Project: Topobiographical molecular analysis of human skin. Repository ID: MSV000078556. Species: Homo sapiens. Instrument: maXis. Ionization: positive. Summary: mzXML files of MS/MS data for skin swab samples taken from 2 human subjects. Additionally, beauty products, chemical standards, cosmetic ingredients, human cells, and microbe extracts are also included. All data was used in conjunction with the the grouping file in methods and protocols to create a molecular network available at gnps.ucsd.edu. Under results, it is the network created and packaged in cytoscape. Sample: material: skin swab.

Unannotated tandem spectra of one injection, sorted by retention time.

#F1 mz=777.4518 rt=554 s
105.034 / 64
147.115 / 53
171.108 / 34
175.013 / 69
177.088 / 68
243.174 / 34
269.699 / 34
298.279 / 33
298.742 / 46
309.275 / 52
327.114 / 66
377.194 / 65
378.196 / 44
379.205 / 40
395.373 / 49
399.177 / 82
400.175 / 49
417.184 / 100
418.185 / 48
423.371 / 38
497.156 / 55
637.309 / 46
756.484 / 33
757.487 / 79
772.561 / 47
774.544 / 55
775.519 / 44
775.571 / 34

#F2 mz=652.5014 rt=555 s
105.071 / 8
139.079 / 9
145.097 / 12
151.110 / 8
167.108 / 8
205.118 / 12
209.123 / 9
214.156 / 8
234.160 / 8
283.262 / 14
297.166 / 20
313.193 / 9
337.103 / 100
338.106 / 26
339.098 / 10
361.238 / 72
362.243 / 17
365.139 / 12
371.234 / 9
379.247 / 54
380.248 / 9
392.792 / 8
411.361 / 33
412.359 / 10
480.395 / 8
649.487 / 8
650.515 / 9
650.552 / 13

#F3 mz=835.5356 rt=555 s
107.081 / 26
116.083 / 26
177.089 / 26
183.108 / 28
226.155 / 26
226.957 / 33
298.743 / 29
300.236 / 28
309.281 / 35
311.295 / 43
328.753 / 31
365.137 / 72
365.223 / 30
366.132 / 47
427.360 / 26
480.415 / 29
496.282 / 45
507.392 / 28
520.862 / 29
564.355 / 33
709.412 / 100
765.570 / 35
766.560 / 28
815.578 / 26
831.552 / 29
831.602 / 43
832.596 / 47
832.666 / 33

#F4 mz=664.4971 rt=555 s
115.111 / 59
117.091 / 39
173.152 / 67
175.130 / 24
214.159 / 26
231.194 / 37
233.176 / 27
243.181 / 20
251.128 / 19
298.736 / 21
325.193 / 28
327.754 / 27
337.106 / 20
365.131 / 20
369.258 / 31
371.232 / 35
406.953 / 20
655.998 / 72
656.496 / 100
656.996 / 21
658.468 / 21
661.471 / 42
661.527 / 31
661.604 / 23
661.950 / 20
662.470 / 21
662.516 / 21
662.602 / 21

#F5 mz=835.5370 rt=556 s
129.053 / 38
149.136 / 19
169.122 / 22
194.086 / 19
196.107 / 19
225.048 / 19
233.121 / 25
262.706 / 26
280.268 / 23
297.075 / 21
340.936 / 25
342.266 / 29
380.249 / 20
410.265 / 21
432.311 / 22
444.931 / 23
456.284 / 20
495.292 / 48
519.408 / 20
563.354 / 39
564.375 / 33
709.402 / 100
710.418 / 39
764.565 / 21
831.594 / 27
832.595 / 28
833.561 / 25
833.596 / 31

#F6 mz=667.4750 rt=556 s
115.074 / 4
115.112 / 11
117.091 / 8
173.154 / 14
175.131 / 5
231.192 / 4
233.173 / 3
298.742 / 3
309.287 / 4
327.761 / 7
530.901 / 3
601.431 / 4
631.507 / 4
655.997 / 11
656.496 / 8
657.001 / 4
657.503 / 6
658.474 / 4
659.973 / 3
663.501 / 4
663.568 / 5
664.425 / 4
664.509 / 100
664.616 / 4
665.012 / 92
665.349 / 3
665.417 / 4
665.512 / 28

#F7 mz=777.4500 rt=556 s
105.035 / 43
141.113 / 26
151.148 / 23
166.095 / 26
175.013 / 29
177.090 / 54
178.093 / 81
187.141 / 34
255.230 / 100
267.001 / 29
298.283 / 25
311.225 / 23
371.109 / 46
372.099 / 35
377.194 / 35
378.205 / 42
395.366 / 31
399.182 / 62
417.190 / 45
418.189 / 26
424.329 / 25
445.125 / 30
446.316 / 24
447.111 / 24
609.438 / 27
757.492 / 33
773.580 / 25
775.577 / 62

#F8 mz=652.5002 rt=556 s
95.085 / 6
107.084 / 6
120.084 / 6
173.151 / 21
174.143 / 7
175.128 / 7
251.189 / 6
263.180 / 7
267.163 / 10
283.262 / 18
297.166 / 14
308.238 / 11
321.253 / 7
330.237 / 7
333.252 / 7
337.103 / 100
338.106 / 21
358.280 / 6
361.237 / 25
379.246 / 8
380.257 / 9
411.362 / 42
412.368 / 12
524.389 / 6
549.369 / 7
619.497 / 7
649.485 / 12
650.497 / 20

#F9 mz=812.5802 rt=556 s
115.113 / 17
117.091 / 6
173.154 / 20
174.157 / 5
175.131 / 11
233.175 / 13
255.197 / 5
269.732 / 5
283.261 / 16
284.262 / 4
291.218 / 8
311.291 / 6
327.260 / 5
365.136 / 13
366.140 / 5
429.288 / 6
500.339 / 5
561.396 / 5
656.503 / 5
801.606 / 6
802.104 / 6
808.671 / 7
809.616 / 100
810.114 / 91
810.617 / 76
810.898 / 5
812.592 / 48

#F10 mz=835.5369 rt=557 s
105.069 / 16
117.094 / 24
123.120 / 18
149.097 / 29
198.114 / 18
202.113 / 19
207.147 / 21
242.932 / 19
249.151 / 17
251.205 / 17
255.219 / 17
273.178 / 17
278.252 / 18
326.137 / 16
342.296 / 16
365.136 / 43
495.290 / 25
563.358 / 41
583.279 / 46
669.467 / 19
709.411 / 100
710.413 / 19
803.332 / 21
806.542 / 18
831.591 / 17
832.512 / 19
832.583 / 46
833.610 / 26

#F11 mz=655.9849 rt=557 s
115.112 / 23
117.092 / 21
173.152 / 46
231.193 / 33
233.175 / 28
269.719 / 18
283.262 / 32
291.215 / 16
297.164 / 14
298.166 / 14
299.241 / 15
309.224 / 16
309.277 / 49
310.279 / 19
314.171 / 12
327.761 / 21
337.103 / 20
338.110 / 15
379.249 / 41
380.254 / 29
401.231 / 63
402.229 / 17
411.360 / 100
413.374 / 14
415.323 / 14
621.456 / 14
652.507 / 22
653.517 / 37

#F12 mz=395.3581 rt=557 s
103.051 / 43
105.067 / 81
123.110 / 43
124.122 / 42
128.066 / 45
131.092 / 62
133.085 / 75
133.101 / 40
145.102 / 100
147.114 / 75
148.118 / 40
157.103 / 89
159.116 / 49
163.151 / 43
175.152 / 51
185.137 / 42
195.123 / 45
196.127 / 51
200.145 / 42
213.160 / 40
255.211 / 49
256.217 / 45
275.267 / 43
283.246 / 42
377.334 / 83
378.338 / 47
393.283 / 43
393.352 / 59

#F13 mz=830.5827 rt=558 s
101.059 / 43
110.106 / 25
111.044 / 69
129.054 / 41
147.063 / 35
183.101 / 25
215.126 / 29
237.160 / 26
255.194 / 35
273.178 / 26
327.247 / 37
341.266 / 100
342.273 / 42
455.312 / 30
473.319 / 33
495.293 / 50
527.430 / 26
541.368 / 25
542.380 / 27
543.274 / 31
545.276 / 32
563.373 / 39
669.426 / 33
670.595 / 30
687.433 / 27
709.421 / 34
813.573 / 57
814.585 / 38

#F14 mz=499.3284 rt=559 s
117.070 / 37
125.056 / 44
143.070 / 100
165.079 / 31
175.010 / 69
176.014 / 39
179.060 / 34
186.093 / 35
194.152 / 31
213.220 / 31
234.033 / 35
262.129 / 35
263.234 / 35
298.283 / 32
320.859 / 31
343.212 / 60
344.200 / 37
365.124 / 35
415.391 / 31
430.328 / 27
444.806 / 34
455.328 / 26
465.392 / 34
466.404 / 35
480.394 / 45
482.466 / 35
483.367 / 29
483.410 / 60

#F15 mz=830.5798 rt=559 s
101.058 / 37
111.042 / 53
129.055 / 38
215.122 / 21
243.175 / 16
283.245 / 19
288.196 / 16
309.283 / 21
327.264 / 28
341.265 / 76
342.267 / 25
363.269 / 19
365.133 / 21
369.153 / 16
457.321 / 19
509.300 / 25
541.369 / 23
543.278 / 28
669.422 / 22
687.430 / 21
709.413 / 84
709.974 / 16
710.420 / 16
746.427 / 16
813.571 / 100
814.571 / 36
815.590 / 26
827.569 / 18

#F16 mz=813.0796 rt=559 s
115.112 / 15
117.090 / 14
173.153 / 21
175.132 / 5
231.193 / 3
233.177 / 3
289.234 / 4
337.102 / 5
338.103 / 3
365.135 / 18
366.137 / 6
415.236 / 7
427.291 / 3
499.341 / 12
500.353 / 4
801.101 / 6
809.615 / 82
809.829 / 3
810.117 / 100
810.417 / 5
810.619 / 61
811.118 / 21
811.240 / 3

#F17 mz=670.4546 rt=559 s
173.153 / 8
231.193 / 6
243.174 / 4
658.469 / 3
658.979 / 7
666.988 / 75
667.488 / 100
667.991 / 53
668.491 / 17

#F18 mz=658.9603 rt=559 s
115.111 / 24
117.090 / 36
133.089 / 24
141.111 / 10
173.152 / 60
174.155 / 10
175.131 / 11
231.193 / 36
233.173 / 25
269.722 / 12
272.195 / 28
283.264 / 12
289.238 / 20
291.214 / 10
298.740 / 16
301.216 / 33
309.227 / 10
309.276 / 69
319.197 / 9
356.782 / 13
359.256 / 9
359.759 / 10
401.227 / 39
655.498 / 12
655.544 / 12
655.995 / 95
656.501 / 100
656.995 / 50

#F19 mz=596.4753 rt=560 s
107.050 / 6
107.085 / 7
109.100 / 7
125.094 / 10
135.082 / 8
139.077 / 7
139.111 / 8
165.088 / 8
167.108 / 9
169.083 / 5
183.104 / 12
195.100 / 26
196.102 / 6
213.114 / 10
228.205 / 5
259.169 / 9
260.166 / 11
277.180 / 24
278.181 / 14
295.190 / 100
296.190 / 19
309.278 / 6
411.360 / 26
412.369 / 6
593.447 / 7
593.517 / 5
594.438 / 5
596.481 / 6

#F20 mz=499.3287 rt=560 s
105.069 / 32
142.077 / 37
154.093 / 34
161.007 / 34
163.073 / 39
163.146 / 34
175.013 / 100
177.092 / 36
179.215 / 36
193.117 / 32
223.161 / 39
237.136 / 37
298.280 / 34
302.266 / 32
312.176 / 36
323.132 / 46
323.300 / 34
324.345 / 32
405.339 / 41
409.729 / 32
417.789 / 36
455.304 / 34
456.308 / 32
465.396 / 42
479.397 / 37
479.488 / 34
481.439 / 36
496.380 / 36

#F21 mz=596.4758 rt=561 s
107.083 / 5
125.095 / 5
133.101 / 6
139.110 / 6
149.096 / 5
167.105 / 4
169.084 / 5
195.101 / 15
213.114 / 8
259.166 / 10
277.180 / 17
278.185 / 4
293.183 / 5
295.190 / 76
296.190 / 13
411.361 / 100
412.363 / 16
561.480 / 3

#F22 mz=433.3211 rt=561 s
95.062 / 7
99.000 / 7
121.030 / 19
121.099 / 8
123.037 / 10
129.072 / 8
149.023 / 100
149.094 / 8
150.030 / 5
151.028 / 10
153.033 / 9
184.983 / 9
227.059 / 8
233.119 / 10
275.166 / 7
365.135 / 6
375.303 / 7
419.335 / 9
431.350 / 6

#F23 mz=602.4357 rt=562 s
107.050 / 5
123.116 / 6
141.113 / 3
149.132 / 4
157.097 / 5
163.142 / 5
183.119 / 3
185.131 / 4
215.182 / 3
286.255 / 3
317.174 / 11
365.134 / 4
410.712 / 4
411.361 / 100
412.364 / 55
413.368 / 20
414.360 / 4
599.428 / 4
600.416 / 4

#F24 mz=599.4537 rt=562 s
295.189 / 9
411.361 / 100
412.364 / 25
413.368 / 5

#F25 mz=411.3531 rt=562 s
95.082 / 48
115.055 / 50
116.061 / 54
119.084 / 64
121.098 / 48
133.098 / 38
146.128 / 40
147.086 / 38
156.096 / 42
161.093 / 44
169.096 / 38
187.149 / 38
199.137 / 46
209.158 / 48
217.190 / 68
229.008 / 38
240.904 / 44
245.231 / 52
246.229 / 42
267.162 / 38
277.218 / 40
327.305 / 40
370.079 / 38
375.249 / 52
377.270 / 54
395.314 / 44
409.226 / 42
409.366 / 100

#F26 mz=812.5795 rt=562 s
101.095 / 3
115.112 / 7
117.090 / 8
157.121 / 4
173.153 / 26
175.131 / 3
231.196 / 6
233.173 / 5
283.263 / 11
284.263 / 6
289.239 / 4
366.141 / 4
485.344 / 4
659.466 / 4
808.682 / 3
809.615 / 100
810.115 / 99
810.619 / 75

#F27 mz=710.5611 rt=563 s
97.069 / 6
107.966 / 6
108.094 / 8
157.099 / 8
175.130 / 7
197.119 / 6
209.155 / 6
214.110 / 6
255.161 / 6
277.179 / 7
311.211 / 5
323.283 / 10
345.201 / 6
348.266 / 6
365.134 / 100
366.137 / 58
367.140 / 15
371.238 / 8
429.282 / 11
430.285 / 9
551.453 / 7
659.544 / 7
706.576 / 6
707.511 / 14
707.576 / 19
708.509 / 7
708.584 / 14
710.569 / 24

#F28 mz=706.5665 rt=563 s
107.051 / 4
117.088 / 4
126.980 / 4
133.099 / 4
198.120 / 3
233.176 / 4
261.105 / 6
307.752 / 4
309.278 / 11
310.281 / 8
311.292 / 5
323.292 / 6
365.135 / 100
366.138 / 25
367.141 / 6
659.527 / 4
689.555 / 5
703.516 / 3
703.632 / 7
704.507 / 4

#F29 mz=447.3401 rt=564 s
99.115 / 6
121.029 / 12
133.030 / 7
139.916 / 7
142.164 / 6
149.023 / 100
150.026 / 7
165.087 / 6
167.032 / 35
192.938 / 6
195.129 / 6
226.958 / 6
277.139 / 6
307.186 / 13
308.194 / 5
365.140 / 13
413.376 / 7
415.241 / 6
430.185 / 6
445.351 / 5

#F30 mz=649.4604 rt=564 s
122.068 / 6
161.131 / 6
173.132 / 7
175.132 / 10
199.120 / 7
213.160 / 7
240.134 / 6
264.265 / 6
265.148 / 7
303.220 / 7
304.125 / 7
310.281 / 11
337.105 / 100
338.106 / 18
339.112 / 10
356.311 / 9
379.304 / 7
385.365 / 7
414.840 / 8
593.482 / 6
645.480 / 10
646.022 / 8
646.489 / 13
646.775 / 7
646.991 / 12
647.440 / 7
647.485 / 21
647.953 / 9

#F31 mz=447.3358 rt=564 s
92.963 / 5
121.029 / 13
123.945 / 7
128.130 / 5
141.159 / 11
148.888 / 5
149.023 / 100
150.026 / 29
151.033 / 4
167.034 / 42
168.107 / 5
170.041 / 7
185.042 / 4
229.008 / 5
287.134 / 5
365.137 / 9
389.309 / 6
405.358 / 4
429.390 / 4
430.381 / 5
444.357 / 3

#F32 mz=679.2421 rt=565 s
112.095 / 3
136.055 / 4
175.131 / 3
251.189 / 3
255.233 / 6
273.191 / 4
281.235 / 3
283.262 / 7
285.274 / 3
309.283 / 5
327.079 / 4
337.104 / 59
338.108 / 11
359.256 / 3
365.135 / 100
366.138 / 28
367.140 / 7
379.249 / 4
381.247 / 3
463.310 / 3
477.378 / 5
663.453 / 4
675.521 / 7
676.510 / 4
676.613 / 7
677.446 / 6
677.521 / 8
677.600 / 5

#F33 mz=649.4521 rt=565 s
111.081 / 8
115.074 / 8
133.108 / 9
139.080 / 8
167.111 / 7
175.139 / 10
201.005 / 7
205.119 / 8
209.118 / 7
213.163 / 8
242.187 / 8
253.219 / 8
255.236 / 14
267.166 / 7
298.737 / 7
305.145 / 7
309.277 / 19
323.225 / 8
328.270 / 8
337.105 / 100
338.107 / 33
361.229 / 12
379.247 / 21
441.253 / 8
646.498 / 13
646.997 / 12
647.486 / 18
647.532 / 10

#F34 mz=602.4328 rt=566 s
109.101 / 11
131.088 / 14
135.113 / 12
141.111 / 10
155.084 / 10
175.058 / 11
192.949 / 12
214.157 / 10
243.220 / 11
250.905 / 10
253.191 / 14
267.227 / 10
273.148 / 10
281.188 / 11
287.224 / 10
291.184 / 10
309.277 / 13
311.298 / 10
317.171 / 100
318.172 / 38
321.206 / 10
365.134 / 21
366.135 / 28
397.380 / 28
542.555 / 11
585.433 / 17
588.528 / 24
599.431 / 15

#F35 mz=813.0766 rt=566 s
101.098 / 3
115.078 / 3
115.110 / 16
117.090 / 8
173.152 / 21
174.157 / 5
176.137 / 4
231.194 / 6
233.174 / 11
249.208 / 4
283.266 / 5
284.264 / 5
298.742 / 5
311.223 / 4
365.135 / 5
366.144 / 6
377.207 / 3
429.286 / 4
485.348 / 4
601.419 / 3
801.603 / 8
809.615 / 78
810.033 / 5
810.116 / 96
810.617 / 100
811.119 / 36

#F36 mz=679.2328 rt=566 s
98.106 / 4
107.084 / 7
125.056 / 5
134.107 / 4
193.128 / 4
223.170 / 4
226.952 / 4
228.205 / 4
232.187 / 4
233.170 / 6
239.244 / 4
283.262 / 7
302.207 / 4
337.103 / 71
338.106 / 25
365.135 / 100
366.139 / 35
377.234 / 5
383.143 / 5
420.317 / 4
439.205 / 4
663.451 / 4
668.493 / 4
675.494 / 5
676.502 / 6
676.554 / 5
676.603 / 7
677.519 / 13

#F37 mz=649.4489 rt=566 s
143.087 / 7
163.111 / 7
167.104 / 13
173.153 / 7
209.112 / 7
231.189 / 9
235.168 / 8
243.178 / 7
261.150 / 7
267.155 / 15
270.242 / 8
279.153 / 7
309.275 / 9
337.105 / 100
338.107 / 19
341.212 / 10
343.217 / 8
361.236 / 39
365.136 / 18
379.247 / 38
439.380 / 7
449.350 / 8
562.471 / 9
611.508 / 7
632.569 / 7
646.495 / 16
646.530 / 25
647.485 / 17

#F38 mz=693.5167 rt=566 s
115.111 / 100
149.060 / 43
173.152 / 61
175.155 / 57
223.134 / 48
231.187 / 44
255.229 / 87
283.263 / 61
301.223 / 46
309.283 / 51
311.281 / 43
357.336 / 44
365.135 / 43
379.151 / 44
381.110 / 80
411.359 / 51
527.383 / 59
561.397 / 49
677.534 / 67
685.015 / 74
685.516 / 59
690.520 / 85
690.595 / 48
691.017 / 93
691.510 / 82
691.676 / 52
691.747 / 51
691.993 / 62

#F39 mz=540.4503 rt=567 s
93.076 / 6
101.059 / 8
109.101 / 3
119.085 / 6
129.051 / 3
133.100 / 12
142.076 / 5
151.075 / 3
175.110 / 10
186.120 / 3
192.944 / 3
193.121 / 31
194.130 / 6
195.132 / 3
211.133 / 100
212.135 / 13
239.161 / 4
242.187 / 3
249.183 / 4
250.252 / 7
268.268 / 4
315.049 / 3
504.479 / 4
522.489 / 8
523.433 / 4
523.488 / 5
537.529 / 5
538.432 / 4

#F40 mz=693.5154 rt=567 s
115.110 / 6
117.088 / 10
141.126 / 7
159.136 / 7
190.175 / 7
231.195 / 12
233.176 / 10
249.117 / 7
251.135 / 7
255.230 / 29
270.248 / 9
283.162 / 8
283.260 / 10
309.278 / 18
328.771 / 7
356.787 / 7
358.774 / 7
359.235 / 10
365.136 / 9
377.230 / 10
685.019 / 17
690.524 / 16
690.578 / 10
691.032 / 7
691.517 / 7
691.571 / 12
691.612 / 9
693.519 / 100

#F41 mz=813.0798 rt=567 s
115.112 / 10
117.090 / 15
159.139 / 4
173.153 / 30
174.156 / 4
175.131 / 4
231.198 / 8
233.171 / 4
269.722 / 4
270.229 / 4
272.198 / 3
284.264 / 5
341.263 / 4
347.276 / 4
369.258 / 4
371.238 / 6
427.307 / 3
801.597 / 4
809.613 / 80
810.117 / 100
810.616 / 80
810.695 / 4
811.116 / 33
811.515 / 4

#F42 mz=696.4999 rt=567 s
115.112 / 11
117.089 / 9
133.102 / 6
141.094 / 9
173.154 / 8
176.133 / 8
231.196 / 7
233.177 / 7
255.228 / 8
281.249 / 7
283.262 / 14
289.234 / 6
307.262 / 8
309.278 / 11
377.232 / 7
395.238 / 9
413.283 / 7
442.231 / 7
485.376 / 7
487.365 / 7
655.791 / 6
685.017 / 11
692.999 / 8
693.520 / 89
694.029 / 100
694.501 / 23
694.516 / 56
694.608 / 6

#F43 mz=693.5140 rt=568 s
115.110 / 64
117.089 / 78
166.138 / 22
173.153 / 73
175.141 / 27
183.096 / 37
186.131 / 21
255.231 / 61
309.280 / 51
310.277 / 53
359.225 / 29
395.796 / 22
445.307 / 26
463.374 / 21
594.923 / 22
679.516 / 23
685.014 / 100
685.516 / 54
686.021 / 31
687.496 / 44
688.005 / 31
688.510 / 31
689.525 / 35
690.513 / 45
690.569 / 33
690.634 / 38
691.023 / 36
691.509 / 49

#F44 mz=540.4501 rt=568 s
92.060 / 11
94.070 / 9
99.044 / 12
101.062 / 12
111.087 / 11
113.059 / 11
121.108 / 13
133.101 / 21
157.109 / 10
175.113 / 14
193.121 / 37
195.139 / 15
211.131 / 100
212.135 / 53
214.145 / 10
236.237 / 10
237.145 / 20
250.250 / 12
265.157 / 9
269.249 / 15
283.306 / 10
474.473 / 11
492.461 / 14
504.490 / 13
522.481 / 11
523.491 / 11
538.415 / 15
538.540 / 21

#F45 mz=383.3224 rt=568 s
95.083 / 78
107.968 / 82
146.102 / 82
157.096 / 96
160.118 / 78
169.194 / 74
173.132 / 74
191.048 / 82
208.179 / 74
233.075 / 74
233.218 / 100
367.270 / 78
381.371 / 78

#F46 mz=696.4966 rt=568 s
115.111 / 11
117.091 / 12
173.153 / 22
174.157 / 4
175.130 / 8
231.195 / 5
233.173 / 5
255.237 / 4
272.201 / 4
283.257 / 6
289.234 / 5
310.284 / 4
330.243 / 3
361.229 / 6
377.229 / 6
381.111 / 4
395.235 / 5
667.198 / 3
685.011 / 10
685.517 / 10
686.016 / 4
693.528 / 100
693.612 / 5
694.033 / 76
694.348 / 4
694.534 / 50

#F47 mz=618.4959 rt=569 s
131.085 / 6
132.089 / 7
133.096 / 10
145.102 / 16
149.068 / 6
157.103 / 6
159.116 / 13
171.115 / 7
173.124 / 8
173.156 / 7
195.101 / 6
253.162 / 7
283.270 / 6
293.176 / 8
303.234 / 6
310.283 / 8
315.299 / 6
318.265 / 6
324.316 / 7
359.213 / 6
395.364 / 100
396.369 / 41
397.366 / 18
463.402 / 8
552.430 / 6
615.455 / 12
616.458 / 8
616.517 / 10

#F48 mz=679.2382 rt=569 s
281.141 / 3
283.264 / 3
321.237 / 3
337.104 / 46
338.104 / 10
365.134 / 100
366.136 / 23
367.136 / 5
645.451 / 3
676.518 / 4
676.601 / 5
677.528 / 3

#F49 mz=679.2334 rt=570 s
123.078 / 5
131.087 / 3
173.159 / 4
175.133 / 4
283.264 / 3
337.103 / 54
338.106 / 13
339.110 / 3
361.236 / 3
363.250 / 4
365.135 / 100
366.137 / 26
367.143 / 7
645.462 / 4
675.512 / 3
676.516 / 3
676.603 / 3
677.541 / 4

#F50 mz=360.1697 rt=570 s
105.034 / 27
163.075 / 100
164.079 / 13

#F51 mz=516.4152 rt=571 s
155.143 / 4
157.121 / 4
323.290 / 5
324.298 / 4
327.252 / 54
328.253 / 13
355.284 / 100
356.287 / 18
357.283 / 8
